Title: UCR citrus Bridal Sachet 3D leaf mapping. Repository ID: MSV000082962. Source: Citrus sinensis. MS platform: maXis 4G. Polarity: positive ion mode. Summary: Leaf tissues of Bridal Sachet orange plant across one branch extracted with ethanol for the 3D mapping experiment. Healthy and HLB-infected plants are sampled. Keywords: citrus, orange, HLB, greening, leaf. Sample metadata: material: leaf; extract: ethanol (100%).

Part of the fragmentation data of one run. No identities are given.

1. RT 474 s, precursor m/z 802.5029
m=802.508 i=100
m=799.562 i=11
m=798.547 i=19
m=784.678 i=3
m=740.984 i=3
m=664.320 i=4
m=523.268 i=5
m=495.872 i=3
m=419.239 i=4
m=416.898 i=3
m=403.942 i=3
m=375.201 i=11
m=372.897 i=3
m=361.001 i=3
m=331.171 i=6
m=306.129 i=3
m=299.152 i=3
m=271.152 i=5
m=255.174 i=3
m=243.132 i=4
m=218.072 i=3
m=217.064 i=3
m=214.874 i=3
m=201.072 i=4
m=200.097 i=3
m=189.093 i=3
m=183.093 i=3
m=166.096 i=4

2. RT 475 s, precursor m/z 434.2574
m=434.259 i=100
m=431.247 i=16
m=416.258 i=16
m=410.059 i=7
m=367.194 i=6
m=361.202 i=6
m=355.213 i=7
m=351.048 i=7
m=347.011 i=7
m=316.849 i=8
m=315.211 i=8
m=286.140 i=8
m=277.220 i=5
m=266.157 i=6
m=265.161 i=6
m=246.149 i=8
m=233.040 i=9
m=214.915 i=5
m=206.968 i=11
m=177.103 i=8
m=166.086 i=7
m=165.083 i=8
m=144.072 i=9
m=89.058 i=13

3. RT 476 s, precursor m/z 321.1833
m=321.182 i=100
m=319.164 i=5
m=299.169 i=10
m=299.070 i=5
m=285.986 i=5
m=284.007 i=7
m=280.965 i=9
m=277.095 i=7
m=251.075 i=5
m=246.995 i=7
m=233.070 i=11
m=218.100 i=10
m=205.087 i=9
m=187.029 i=9
m=184.925 i=6
m=181.037 i=7
m=172.985 i=8
m=161.062 i=6
m=98.023 i=9

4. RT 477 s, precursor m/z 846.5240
m=846.529 i=100
m=843.584 i=12
m=843.411 i=10
m=842.574 i=19
m=809.015 i=5
m=808.005 i=21
m=773.432 i=9
m=683.424 i=5
m=678.305 i=5
m=592.660 i=6
m=563.911 i=5
m=558.755 i=9
m=553.844 i=6
m=548.936 i=5
m=512.960 i=7
m=435.262 i=5
m=375.815 i=6
m=375.164 i=5
m=359.203 i=5
m=347.163 i=5
m=288.145 i=5
m=278.182 i=6
m=240.908 i=6
m=235.198 i=6
m=228.133 i=5
m=172.070 i=10
m=123.078 i=6
m=89.055 i=11

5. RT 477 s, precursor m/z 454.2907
m=452.294 i=98
m=451.303 i=100
m=448.670 i=36
m=445.774 i=68
m=445.279 i=80
m=407.202 i=39
m=389.221 i=77
m=387.956 i=55
m=316.879 i=61
m=311.899 i=80
m=305.873 i=45
m=295.112 i=45
m=280.922 i=36
m=270.860 i=50
m=263.927 i=34
m=243.112 i=34
m=228.975 i=61
m=205.159 i=73
m=188.107 i=73
m=178.115 i=66
m=177.111 i=43
m=166.092 i=64
m=141.044 i=52
m=133.087 i=52
m=133.068 i=52
m=121.059 i=75
m=89.052 i=50
m=81.068 i=66

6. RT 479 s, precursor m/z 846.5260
m=846.524 i=100
m=844.506 i=4
m=843.581 i=15
m=843.492 i=4
m=842.567 i=12
m=808.018 i=10
m=716.087 i=4
m=616.780 i=4
m=567.299 i=4
m=521.792 i=5
m=506.990 i=4
m=479.253 i=4
m=472.779 i=5
m=401.158 i=4
m=391.191 i=5
m=383.898 i=4
m=359.187 i=4
m=331.173 i=5
m=299.205 i=6
m=287.135 i=3
m=259.110 i=5
m=257.137 i=6
m=233.190 i=3
m=213.120 i=4
m=178.114 i=6
m=147.077 i=4
m=131.068 i=7
m=89.053 i=5

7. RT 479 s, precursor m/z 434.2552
m=434.258 i=100
m=432.323 i=12
m=431.772 i=8
m=431.740 i=16
m=431.238 i=22
m=424.270 i=8
m=423.747 i=8
m=415.231 i=8
m=411.908 i=8
m=410.853 i=9
m=409.750 i=9
m=382.051 i=11
m=368.208 i=11
m=362.989 i=8
m=359.052 i=14
m=300.975 i=11
m=261.946 i=9
m=209.126 i=14
m=201.066 i=8
m=188.092 i=14
m=185.115 i=11
m=177.123 i=9
m=152.055 i=16
m=147.076 i=9
m=133.082 i=17
m=127.028 i=10
m=113.130 i=16
m=89.057 i=14

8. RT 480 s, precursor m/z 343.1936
m=327.206 i=100
m=323.020 i=18
m=321.114 i=39
m=313.966 i=50
m=307.146 i=30
m=277.094 i=36
m=273.044 i=42
m=249.120 i=44
m=223.010 i=36
m=219.952 i=45
m=218.102 i=68
m=208.048 i=41
m=207.046 i=29
m=189.038 i=53
m=174.069 i=44
m=165.092 i=36
m=147.027 i=32
m=133.083 i=36
m=89.057 i=41

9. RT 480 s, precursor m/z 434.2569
m=434.256 i=100
m=432.259 i=43
m=431.733 i=10
m=431.255 i=32
m=416.256 i=8
m=415.250 i=13
m=410.244 i=13
m=409.735 i=9
m=409.294 i=13
m=391.061 i=9
m=377.177 i=11
m=366.202 i=12
m=366.106 i=10
m=363.176 i=14
m=354.848 i=15
m=336.189 i=11
m=329.663 i=11
m=317.181 i=8
m=309.191 i=8
m=276.109 i=12
m=274.061 i=14
m=271.121 i=10
m=243.841 i=9
m=227.126 i=11
m=165.092 i=10
m=133.079 i=11
m=99.075 i=14
m=90.059 i=15

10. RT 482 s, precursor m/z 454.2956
m=452.301 i=45
m=451.299 i=100
m=445.263 i=41
m=445.056 i=34
m=419.225 i=45
m=414.830 i=31
m=402.871 i=25
m=389.713 i=31
m=353.914 i=25
m=329.051 i=25
m=304.692 i=38
m=277.218 i=25
m=253.042 i=25
m=251.080 i=31
m=233.214 i=30
m=232.122 i=33
m=226.116 i=42
m=225.019 i=30
m=221.137 i=41
m=220.941 i=26
m=219.126 i=31
m=199.117 i=35
m=153.060 i=38
m=144.080 i=41
m=124.076 i=26
m=121.061 i=30
m=111.035 i=30
m=89.057 i=43

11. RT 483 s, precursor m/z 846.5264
m=846.528 i=100
m=844.129 i=8
m=843.549 i=11
m=842.576 i=23
m=825.536 i=15
m=790.673 i=8
m=567.322 i=11
m=561.125 i=7
m=536.920 i=7
m=518.729 i=10
m=507.282 i=10
m=497.874 i=8
m=479.234 i=7
m=476.276 i=12
m=451.190 i=8
m=331.178 i=17
m=287.144 i=7
m=278.226 i=8
m=276.125 i=13
m=247.931 i=7
m=246.870 i=8
m=243.122 i=7
m=215.087 i=10
m=211.095 i=8
m=191.091 i=9
m=155.067 i=11
m=140.077 i=12
m=134.089 i=8

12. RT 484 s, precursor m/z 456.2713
m=456.268 i=100
m=453.302 i=9
m=445.295 i=16
m=439.201 i=9
m=437.228 i=19
m=432.723 i=10
m=410.892 i=11
m=409.186 i=14
m=402.708 i=11
m=397.098 i=11
m=389.740 i=12
m=389.221 i=13
m=373.092 i=12
m=369.198 i=15
m=362.839 i=12
m=339.201 i=23
m=305.193 i=13
m=265.162 i=11
m=251.975 i=14
m=221.131 i=18
m=191.108 i=10
m=177.108 i=17
m=155.107 i=19
m=151.048 i=11
m=117.084 i=10
m=113.128 i=17
m=89.056 i=20
m=87.040 i=11

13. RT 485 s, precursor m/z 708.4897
m=708.496 i=100
m=693.498 i=3
m=692.470 i=5
m=692.426 i=2
m=691.464 i=15
m=691.375 i=3
m=512.340 i=2
m=322.241 i=2
m=321.248 i=4
m=303.230 i=2
m=278.222 i=2
m=277.219 i=5
m=246.115 i=2
m=234.193 i=2
m=233.191 i=9
m=221.135 i=3
m=217.171 i=3
m=211.120 i=2
m=177.115 i=5
m=165.089 i=3
m=150.066 i=3
m=149.126 i=3
m=148.079 i=3
m=147.078 i=4
m=133.082 i=15
m=121.060 i=5
m=89.056 i=14
m=87.041 i=3

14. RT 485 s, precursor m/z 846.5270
m=846.533 i=100
m=844.321 i=5
m=843.560 i=13
m=842.592 i=14
m=808.007 i=19
m=773.428 i=5
m=756.688 i=5
m=722.091 i=4
m=691.404 i=5
m=596.330 i=5
m=560.808 i=5
m=551.280 i=7
m=525.283 i=7
m=523.273 i=6
m=507.033 i=4
m=431.921 i=5
m=403.237 i=4
m=397.234 i=6
m=359.961 i=4
m=338.216 i=5
m=260.119 i=5
m=246.111 i=5
m=245.933 i=5
m=230.923 i=5
m=230.072 i=5
m=211.120 i=6
m=202.914 i=6
m=80.941 i=7

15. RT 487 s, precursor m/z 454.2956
m=454.298 i=30
m=452.294 i=29
m=452.254 i=26
m=451.292 i=58
m=450.259 i=22
m=445.283 i=24
m=444.195 i=21
m=441.270 i=22
m=389.719 i=24
m=389.217 i=100
m=387.290 i=25
m=386.736 i=23
m=326.193 i=31
m=306.157 i=25
m=302.934 i=23
m=283.166 i=34
m=272.908 i=21
m=232.134 i=42
m=226.854 i=21
m=221.141 i=23
m=204.943 i=22
m=177.119 i=44
m=165.086 i=22
m=163.075 i=25
m=143.029 i=23
m=133.091 i=43
m=121.060 i=20
m=89.055 i=46

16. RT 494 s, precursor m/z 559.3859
m=559.388 i=100
m=552.870 i=13
m=522.827 i=10
m=515.363 i=9
m=486.863 i=12
m=448.265 i=34
m=447.265 i=39
m=404.243 i=10
m=387.138 i=11
m=358.916 i=10
m=321.243 i=13
m=317.929 i=11
m=307.013 i=11
m=299.163 i=14
m=292.998 i=9
m=281.137 i=12
m=277.216 i=23
m=233.190 i=44
m=192.901 i=9
m=177.103 i=12
m=173.042 i=10
m=134.081 i=15
m=133.082 i=19
m=121.064 i=8
m=117.086 i=12
m=113.123 i=12
m=90.059 i=9
m=89.055 i=12

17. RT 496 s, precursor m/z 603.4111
m=603.418 i=100
m=554.317 i=12
m=491.284 i=22
m=472.473 i=15
m=453.322 i=31
m=429.263 i=11
m=314.918 i=16
m=287.158 i=11
m=284.182 i=13
m=283.186 i=13
m=278.220 i=14
m=277.219 i=28
m=275.022 i=13
m=259.202 i=13
m=253.146 i=11
m=239.145 i=12
m=234.189 i=17
m=221.139 i=19
m=191.104 i=24
m=178.118 i=12
m=177.112 i=40
m=167.101 i=15
m=165.089 i=19
m=147.087 i=12
m=133.083 i=65
m=117.071 i=11
m=113.127 i=13
m=89.053 i=12

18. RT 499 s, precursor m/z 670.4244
m=670.424 i=100
m=668.372 i=2
m=667.449 i=3
m=667.373 i=3
m=650.438 i=3
m=598.331 i=4
m=589.064 i=2
m=579.110 i=2
m=550.447 i=2
m=535.308 i=2
m=525.160 i=2
m=435.223 i=3
m=423.079 i=2
m=394.862 i=2
m=391.191 i=3
m=373.993 i=2
m=347.171 i=2
m=332.155 i=2
m=262.107 i=2
m=246.173 i=2
m=243.141 i=2
m=233.194 i=3
m=209.057 i=2
m=199.092 i=4
m=188.067 i=3
m=171.064 i=2
m=155.065 i=3
m=133.082 i=2

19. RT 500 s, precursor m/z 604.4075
m=604.407 i=100
m=579.202 i=3
m=559.395 i=4
m=513.424 i=3
m=491.279 i=7
m=471.337 i=3
m=447.253 i=4
m=386.833 i=3
m=360.986 i=3
m=321.238 i=3
m=309.184 i=2
m=303.241 i=3
m=278.217 i=5
m=277.217 i=8
m=259.210 i=3
m=234.199 i=5
m=233.189 i=11
m=222.136 i=4
m=221.140 i=7
m=178.113 i=4
m=177.113 i=6
m=166.094 i=3
m=165.089 i=5
m=149.094 i=5
m=147.063 i=2
m=133.082 i=15
m=89.053 i=7
m=87.036 i=3

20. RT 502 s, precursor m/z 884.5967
m=884.594 i=100
m=881.550 i=6
m=867.551 i=17
m=814.488 i=9
m=784.563 i=7
m=770.920 i=8
m=714.986 i=8
m=663.828 i=7
m=629.386 i=7
m=598.955 i=8
m=592.949 i=8
m=521.938 i=9
m=449.826 i=11
m=408.879 i=7
m=397.254 i=9
m=371.222 i=8
m=307.176 i=6
m=278.989 i=6
m=277.212 i=9
m=248.889 i=7
m=233.191 i=17
m=232.078 i=7
m=215.091 i=10
m=209.121 i=9
m=165.089 i=16
m=150.055 i=6
m=147.072 i=6
m=121.061 i=6

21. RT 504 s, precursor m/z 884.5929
m=884.600 i=100
m=867.549 i=14
m=835.065 i=8
m=737.444 i=8
m=680.801 i=10
m=609.772 i=10
m=510.806 i=10
m=415.242 i=11
m=397.224 i=11
m=396.893 i=12
m=380.805 i=9
m=371.934 i=11
m=322.241 i=8
m=310.930 i=11
m=303.186 i=13
m=260.198 i=9
m=233.192 i=23
m=221.152 i=10
m=209.116 i=8
m=207.144 i=12
m=177.124 i=9
m=171.056 i=10
m=163.107 i=9
m=135.079 i=10
m=133.083 i=14
m=89.054 i=9
m=87.038 i=10
m=85.058 i=8

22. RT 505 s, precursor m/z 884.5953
m=884.589 i=100
m=868.558 i=15
m=867.552 i=21
m=839.159 i=7
m=763.275 i=6
m=741.693 i=7
m=707.862 i=7
m=706.956 i=10
m=665.300 i=9
m=624.063 i=12
m=490.864 i=7
m=483.219 i=6
m=480.255 i=9
m=377.365 i=8
m=333.907 i=6
m=306.126 i=10
m=277.218 i=22
m=277.167 i=8
m=274.009 i=11
m=233.197 i=27
m=179.070 i=7
m=177.116 i=13
m=165.093 i=7
m=133.079 i=8
m=121.060 i=7
m=119.091 i=7
m=103.028 i=9
m=89.060 i=9

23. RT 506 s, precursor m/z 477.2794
m=477.283 i=100
m=475.273 i=12
m=467.294 i=5
m=448.890 i=5
m=433.256 i=4
m=423.023 i=5
m=421.867 i=4
m=366.175 i=4
m=366.138 i=4
m=348.060 i=5
m=342.926 i=6
m=321.029 i=7
m=317.201 i=7
m=315.179 i=4
m=295.049 i=5
m=277.222 i=5
m=265.250 i=4
m=243.116 i=4
m=228.126 i=4
m=222.938 i=4
m=216.061 i=5
m=210.115 i=10
m=166.085 i=4
m=165.088 i=4
m=149.011 i=5
m=144.065 i=7
m=113.125 i=6
m=102.063 i=7

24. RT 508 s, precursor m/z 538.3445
m=538.344 i=100
m=536.307 i=2
m=535.808 i=2
m=535.285 i=3
m=534.971 i=2
m=516.250 i=3
m=506.656 i=3
m=465.261 i=2
m=436.857 i=2
m=425.217 i=3
m=407.073 i=3
m=398.998 i=2
m=388.922 i=2
m=334.391 i=2
m=307.086 i=3
m=290.143 i=3
m=277.106 i=3
m=232.127 i=5
m=226.953 i=3
m=211.135 i=2
m=199.092 i=6
m=199.039 i=3
m=186.083 i=3
m=171.061 i=4
m=166.979 i=3
m=155.063 i=3
m=151.001 i=2
m=134.092 i=3

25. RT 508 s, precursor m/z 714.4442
m=714.448 i=100
m=712.552 i=3
m=711.492 i=3
m=710.509 i=5
m=710.479 i=6
m=641.337 i=4
m=583.851 i=3
m=574.846 i=3
m=535.290 i=3
m=479.267 i=4
m=463.252 i=2
m=391.202 i=4
m=375.195 i=8
m=315.188 i=3
m=287.148 i=6
m=262.100 i=5
m=243.119 i=4
m=233.199 i=3
m=232.088 i=6
m=227.127 i=4
m=218.071 i=3
m=217.182 i=4
m=216.098 i=7
m=186.065 i=3
m=183.098 i=5
m=150.105 i=3
m=147.078 i=2
m=139.070 i=3

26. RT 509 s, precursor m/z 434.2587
m=434.262 i=100
m=432.249 i=6
m=431.749 i=6
m=431.489 i=6
m=430.975 i=7
m=417.043 i=5
m=415.259 i=4
m=411.837 i=4
m=404.229 i=7
m=386.694 i=6
m=363.169 i=4
m=359.903 i=8
m=332.863 i=4
m=325.903 i=6
m=296.942 i=4
m=289.161 i=5
m=268.993 i=5
m=205.061 i=5
m=199.092 i=5
m=198.126 i=8
m=190.041 i=5
m=178.113 i=4
m=177.110 i=12
m=166.101 i=6
m=165.083 i=9
m=155.095 i=4
m=145.025 i=5
m=133.085 i=9

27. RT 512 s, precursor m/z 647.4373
m=647.443 i=100
m=539.277 i=9
m=535.307 i=22
m=516.387 i=9
m=456.269 i=9
m=424.851 i=9
m=355.204 i=10
m=282.938 i=8
m=277.217 i=44
m=265.032 i=9
m=259.211 i=11
m=236.135 i=9
m=234.191 i=18
m=233.189 i=37
m=221.138 i=32
m=219.115 i=10
m=177.114 i=38
m=176.102 i=11
m=175.098 i=9
m=168.106 i=9
m=165.090 i=10
m=134.092 i=8
m=133.083 i=42
m=119.080 i=10
m=89.950 i=10
m=89.052 i=9
m=88.046 i=9
m=87.021 i=13

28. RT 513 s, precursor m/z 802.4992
m=802.504 i=100
m=799.576 i=4
m=798.549 i=16
m=729.390 i=5
m=634.880 i=4
m=590.765 i=5
m=567.316 i=8
m=564.885 i=4
m=553.311 i=5
m=551.298 i=12
m=551.241 i=4
m=520.833 i=4
m=508.835 i=4
m=464.260 i=4
m=463.246 i=7
m=436.235 i=4
m=435.217 i=8
m=419.219 i=12
m=415.270 i=4
m=393.202 i=4
m=331.175 i=4
m=289.124 i=4
m=287.147 i=6
m=244.114 i=4
m=215.087 i=4
m=202.072 i=5
m=199.094 i=11
m=185.075 i=4

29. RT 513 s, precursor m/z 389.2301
m=389.230 i=100
m=387.406 i=5
m=387.221 i=17
m=386.900 i=3
m=371.233 i=2
m=365.208 i=4
m=336.906 i=2
m=333.054 i=5
m=304.965 i=3
m=303.117 i=2
m=302.905 i=3
m=299.026 i=5
m=293.942 i=3
m=277.100 i=10
m=218.102 i=5
m=207.045 i=3
m=206.003 i=5
m=177.108 i=3
m=143.083 i=3
m=107.064 i=5

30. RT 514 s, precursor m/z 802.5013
m=802.502 i=100
m=799.546 i=11
m=798.546 i=14
m=754.027 i=3
m=743.657 i=3
m=712.794 i=5
m=703.970 i=3
m=698.864 i=3
m=689.387 i=3
m=681.196 i=4
m=609.960 i=5
m=584.755 i=4
m=524.264 i=4
m=501.333 i=3
m=486.948 i=3
m=477.267 i=3
m=476.868 i=4
m=463.259 i=3
m=375.199 i=8
m=346.858 i=3
m=345.955 i=4
m=297.173 i=5
m=243.116 i=3
m=230.083 i=3
m=200.087 i=5
m=177.107 i=4
m=133.082 i=8
m=89.055 i=4

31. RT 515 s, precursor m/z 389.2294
m=389.231 i=100
m=387.726 i=13
m=387.225 i=50
m=371.232 i=12
m=365.151 i=5
m=349.234 i=8
m=330.145 i=5
m=315.943 i=5
m=313.084 i=5
m=300.092 i=5
m=297.105 i=3
m=260.028 i=6
m=251.076 i=5
m=245.144 i=6
m=218.079 i=4
m=214.871 i=7
m=182.891 i=3
m=176.988 i=7
m=132.982 i=4
m=77.013 i=7

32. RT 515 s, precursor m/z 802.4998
m=802.500 i=100
m=799.558 i=6
m=798.541 i=12
m=790.007 i=4
m=787.419 i=4
m=782.514 i=5
m=781.515 i=4
m=729.415 i=7
m=714.708 i=3
m=701.231 i=5
m=665.897 i=4
m=551.309 i=4
m=537.603 i=4
m=505.183 i=4
m=479.243 i=4
m=463.252 i=9
m=354.990 i=3
m=278.214 i=4
m=277.118 i=3
m=271.146 i=6
m=260.123 i=3
m=246.098 i=5
m=229.096 i=3
m=227.115 i=4
m=164.088 i=3
m=147.076 i=7
m=89.056 i=4
m=80.944 i=8

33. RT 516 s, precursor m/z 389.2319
m=389.229 i=100
m=387.722 i=17
m=387.233 i=41
m=372.219 i=13
m=371.225 i=22
m=357.732 i=9
m=328.932 i=13
m=328.106 i=11
m=299.149 i=9
m=275.026 i=14
m=207.032 i=10
m=188.096 i=10
m=164.082 i=15
m=90.975 i=6

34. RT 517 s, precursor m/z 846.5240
m=846.533 i=100
m=843.571 i=14
m=842.577 i=25
m=825.547 i=9
m=808.003 i=13
m=733.383 i=6
m=732.942 i=7
m=715.914 i=6
m=712.953 i=7
m=699.656 i=6
m=666.105 i=6
m=639.390 i=10
m=612.176 i=7
m=571.827 i=7
m=551.252 i=6
m=476.688 i=6
m=464.264 i=7
m=376.226 i=7
m=375.196 i=7
m=373.933 i=7
m=321.219 i=6
m=303.138 i=6
m=270.844 i=6
m=233.191 i=8
m=232.099 i=6
m=183.079 i=7
m=155.057 i=9
m=147.124 i=9

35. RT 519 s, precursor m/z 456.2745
m=454.697 i=40
m=454.270 i=60
m=453.757 i=100
m=453.267 i=74
m=451.237 i=26
m=445.275 i=31
m=441.268 i=29
m=437.349 i=29
m=433.895 i=33
m=412.209 i=29
m=407.380 i=26
m=405.032 i=28
m=389.227 i=47
m=383.972 i=41
m=353.947 i=28
m=345.904 i=29
m=328.016 i=46
m=327.864 i=29
m=309.182 i=29
m=282.189 i=74
m=277.095 i=40
m=276.166 i=28
m=233.186 i=32
m=229.154 i=27
m=209.106 i=36
m=173.088 i=38
m=133.081 i=27
m=121.063 i=38

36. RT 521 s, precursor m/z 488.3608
m=488.364 i=52
m=473.336 i=8
m=472.339 i=15
m=471.334 i=100
m=471.166 i=4
m=449.677 i=3
m=409.179 i=3
m=360.212 i=4
m=359.209 i=27
m=315.035 i=4
m=278.218 i=6
m=277.216 i=16
m=259.206 i=8
m=233.191 i=7
m=216.883 i=3
m=209.100 i=4
m=203.022 i=3
m=177.109 i=17
m=165.090 i=6
m=159.112 i=3
m=147.082 i=6
m=133.083 i=16
m=129.067 i=4
m=121.062 i=13
m=89.057 i=4
m=89.040 i=4

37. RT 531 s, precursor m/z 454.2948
m=452.322 i=80
m=451.489 i=52
m=451.297 i=80
m=439.256 i=54
m=431.846 i=41
m=416.793 i=43
m=387.718 i=59
m=361.011 i=67
m=344.235 i=57
m=328.936 i=59
m=305.092 i=41
m=282.189 i=57
m=278.210 i=43
m=245.915 i=59
m=232.131 i=54
m=188.100 i=59
m=177.120 i=100
m=175.099 i=78
m=173.074 i=54
m=169.017 i=54
m=166.074 i=87
m=165.088 i=52
m=155.065 i=43
m=147.074 i=57
m=133.083 i=46
m=113.116 i=41
m=89.054 i=52
m=80.943 i=52

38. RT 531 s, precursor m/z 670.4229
m=670.423 i=100
m=668.483 i=2
m=667.467 i=6
m=660.192 i=2
m=633.379 i=2
m=603.439 i=3
m=597.321 i=3
m=584.609 i=2
m=557.292 i=3
m=542.925 i=2
m=479.925 i=2
m=414.884 i=2
m=391.213 i=2
m=360.428 i=3
m=347.177 i=3
m=333.161 i=2
m=331.173 i=4
m=303.136 i=2
m=287.148 i=5
m=275.096 i=2
m=259.124 i=3
m=243.119 i=4
m=240.964 i=2
m=218.072 i=3
m=172.065 i=2
m=171.064 i=7
m=155.064 i=7
m=150.100 i=3

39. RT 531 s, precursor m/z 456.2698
m=456.271 i=100
m=454.291 i=16
m=453.761 i=12
m=453.264 i=26
m=451.244 i=11
m=450.966 i=10
m=407.205 i=21
m=389.717 i=15
m=389.214 i=36
m=363.179 i=17
m=339.987 i=6
m=338.957 i=7
m=330.913 i=13
m=304.701 i=16
m=293.044 i=6
m=283.173 i=10
m=275.274 i=12
m=260.179 i=10
m=254.142 i=13
m=226.100 i=9
m=207.071 i=11
m=165.097 i=17
m=133.084 i=16
m=121.061 i=10
m=89.056 i=13

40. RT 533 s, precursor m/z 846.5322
m=846.536 i=100
m=843.534 i=7
m=842.564 i=13
m=841.541 i=12
m=825.542 i=8
m=807.990 i=18
m=789.452 i=8
m=773.443 i=9
m=731.772 i=10
m=718.376 i=9
m=623.992 i=9
m=590.772 i=10
m=552.828 i=7
m=544.929 i=8
m=506.921 i=9
m=468.027 i=7
m=421.222 i=8
m=419.234 i=21
m=306.132 i=7
m=262.101 i=8
m=256.059 i=9
m=254.036 i=6
m=247.005 i=8
m=233.195 i=7
m=202.075 i=10
m=165.085 i=7
m=134.088 i=8
m=121.060 i=9

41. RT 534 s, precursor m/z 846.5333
m=846.531 i=100
m=844.932 i=6
m=842.583 i=15
m=825.565 i=8
m=808.026 i=24
m=797.011 i=6
m=773.524 i=6
m=773.414 i=12
m=769.728 i=6
m=764.997 i=6
m=746.311 i=7
m=651.947 i=6
m=648.782 i=6
m=609.716 i=6
m=507.274 i=9
m=465.206 i=10
m=458.204 i=6
m=435.224 i=6
m=412.930 i=8
m=375.193 i=9
m=338.277 i=8
m=331.175 i=6
m=278.218 i=6
m=183.106 i=8
m=172.069 i=8
m=135.114 i=6
m=119.084 i=7
m=90.061 i=6

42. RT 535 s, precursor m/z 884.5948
m=884.593 i=100
m=867.582 i=9
m=718.336 i=8
m=657.572 i=9
m=585.392 i=6
m=567.105 i=7
m=505.882 i=8
m=474.932 i=5
m=424.773 i=6
m=391.235 i=8
m=385.224 i=6
m=375.206 i=6
m=340.938 i=12
m=322.227 i=9
m=279.797 i=6
m=277.123 i=6
m=238.134 i=7
m=233.193 i=23
m=221.137 i=5
m=209.116 i=7
m=191.102 i=6
m=178.112 i=10
m=135.076 i=6
m=133.077 i=5
m=122.063 i=6
m=121.062 i=7
m=115.033 i=7
m=89.055 i=14

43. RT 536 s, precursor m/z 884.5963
m=869.604 i=19
m=867.580 i=40
m=839.385 i=21
m=811.782 i=22
m=811.038 i=23
m=712.513 i=24
m=653.841 i=19
m=551.307 i=24
m=545.827 i=19
m=474.842 i=20
m=472.860 i=20
m=453.332 i=25
m=422.819 i=25
m=414.990 i=19
m=337.270 i=21
m=331.850 i=25
m=277.215 i=100
m=276.925 i=19
m=271.160 i=21
m=234.195 i=31
m=233.191 i=73
m=165.095 i=24
m=135.080 i=18
m=134.080 i=25
m=133.082 i=49
m=121.058 i=21
m=111.076 i=19
m=107.066 i=33

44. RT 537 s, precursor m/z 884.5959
m=884.599 i=100
m=881.961 i=10
m=881.318 i=7
m=867.569 i=14
m=867.524 i=9
m=795.017 i=11
m=757.426 i=8
m=739.818 i=11
m=693.228 i=8
m=691.726 i=7
m=655.376 i=8
m=602.863 i=9
m=560.789 i=9
m=503.801 i=8
m=483.279 i=10
m=426.818 i=10
m=321.248 i=11
m=288.922 i=9
m=279.159 i=7
m=278.214 i=8
m=277.215 i=17
m=272.889 i=9
m=233.187 i=11
m=165.086 i=11
m=157.080 i=7
m=133.082 i=10
m=123.072 i=10
m=89.055 i=13

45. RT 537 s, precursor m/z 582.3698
m=582.373 i=100
m=580.257 i=2
m=575.403 i=2
m=563.405 i=3
m=562.468 i=3
m=513.241 i=2
m=509.278 i=4
m=458.293 i=3
m=456.828 i=2
m=440.901 i=2
m=374.896 i=3
m=371.202 i=2
m=347.164 i=5
m=331.173 i=2
m=280.237 i=3
m=269.178 i=2
m=235.194 i=3
m=233.093 i=2
m=225.059 i=3
m=215.084 i=2
m=203.074 i=2
m=200.097 i=2
m=199.095 i=4
m=188.105 i=3
m=188.066 i=3
m=184.106 i=2
m=171.062 i=3
m=157.063 i=3

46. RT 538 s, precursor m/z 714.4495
m=714.448 i=100
m=711.497 i=4
m=711.419 i=2
m=710.542 i=3
m=710.489 i=4
m=708.155 i=3
m=700.973 i=2
m=657.060 i=3
m=647.660 i=3
m=644.323 i=3
m=565.720 i=2
m=550.165 i=2
m=509.279 i=2
m=479.234 i=4
m=375.201 i=3
m=323.237 i=3
m=287.147 i=9
m=287.108 i=2
m=254.931 i=2
m=243.102 i=3
m=234.189 i=3
m=223.142 i=2
m=216.066 i=3
m=215.090 i=4
m=191.100 i=3
m=133.078 i=3
m=89.054 i=3
m=80.945 i=3

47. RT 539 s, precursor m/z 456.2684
m=456.272 i=100
m=454.268 i=12
m=453.796 i=9
m=453.753 i=9
m=453.376 i=7
m=453.253 i=18
m=445.281 i=7
m=443.812 i=8
m=389.725 i=13
m=389.221 i=17
m=384.017 i=9
m=366.948 i=16
m=365.156 i=10
m=351.180 i=14
m=317.168 i=10
m=303.248 i=11
m=270.879 i=9
m=265.159 i=9
m=244.978 i=9
m=239.054 i=14
m=233.184 i=8
m=232.131 i=17
m=199.121 i=10
m=170.992 i=11
m=147.083 i=9
m=133.080 i=16
m=121.065 i=13
m=89.055 i=26

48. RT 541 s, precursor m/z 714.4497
m=714.449 i=100
m=712.862 i=3
m=711.503 i=2
m=710.499 i=4
m=667.490 i=2
m=641.348 i=3
m=601.331 i=2
m=581.331 i=2
m=545.653 i=2
m=479.251 i=7
m=463.274 i=2
m=391.234 i=2
m=375.203 i=4
m=354.900 i=2
m=287.144 i=7
m=275.100 i=2
m=271.148 i=4
m=258.148 i=2
m=246.109 i=2
m=235.198 i=2
m=227.123 i=2
m=223.151 i=3
m=218.077 i=3
m=216.094 i=4
m=185.076 i=3
m=170.089 i=2
m=165.088 i=3
m=161.095 i=2

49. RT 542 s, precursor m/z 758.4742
m=758.475 i=100
m=756.522 i=4
m=755.757 i=3
m=755.546 i=3
m=754.518 i=6
m=700.366 i=3
m=686.390 i=4
m=685.359 i=3
m=629.664 i=2
m=568.072 i=3
m=551.304 i=3
m=419.227 i=2
m=404.869 i=2
m=396.830 i=3
m=375.213 i=3
m=360.248 i=3
m=331.169 i=4
m=327.874 i=3
m=304.144 i=3
m=287.147 i=3
m=277.200 i=2
m=247.120 i=3
m=233.200 i=3
m=232.094 i=3
m=147.078 i=2
m=135.082 i=3
m=133.083 i=3
m=122.077 i=3

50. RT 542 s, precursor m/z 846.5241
m=846.523 i=100
m=843.581 i=12
m=842.576 i=28
m=842.512 i=2
m=841.559 i=4
m=825.554 i=6
m=814.296 i=3
m=809.005 i=3
m=807.994 i=13
m=798.273 i=2
m=773.431 i=2
m=706.793 i=2
m=611.323 i=2
m=609.705 i=2
m=595.323 i=3
m=541.399 i=3
m=397.244 i=4
m=396.011 i=3
m=376.208 i=3
m=370.892 i=2
m=331.180 i=2
m=278.216 i=4
m=277.214 i=4
m=243.118 i=2
m=191.005 i=2
m=134.085 i=3
m=133.083 i=7
m=89.052 i=3

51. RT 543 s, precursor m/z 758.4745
m=758.476 i=100
m=756.823 i=3
m=755.518 i=7
m=754.887 i=3
m=754.505 i=4
m=686.372 i=3
m=685.360 i=3
m=620.022 i=3
m=600.755 i=3
m=523.289 i=2
m=523.258 i=3
m=507.275 i=3
m=479.243 i=5
m=463.247 i=3
m=422.850 i=2
m=418.855 i=2
m=366.265 i=2
m=361.237 i=3
m=331.170 i=4
m=303.145 i=4
m=279.229 i=2
m=216.098 i=2
m=171.059 i=2
m=162.938 i=2
m=159.110 i=2
m=157.049 i=2
m=149.095 i=2
m=131.067 i=2
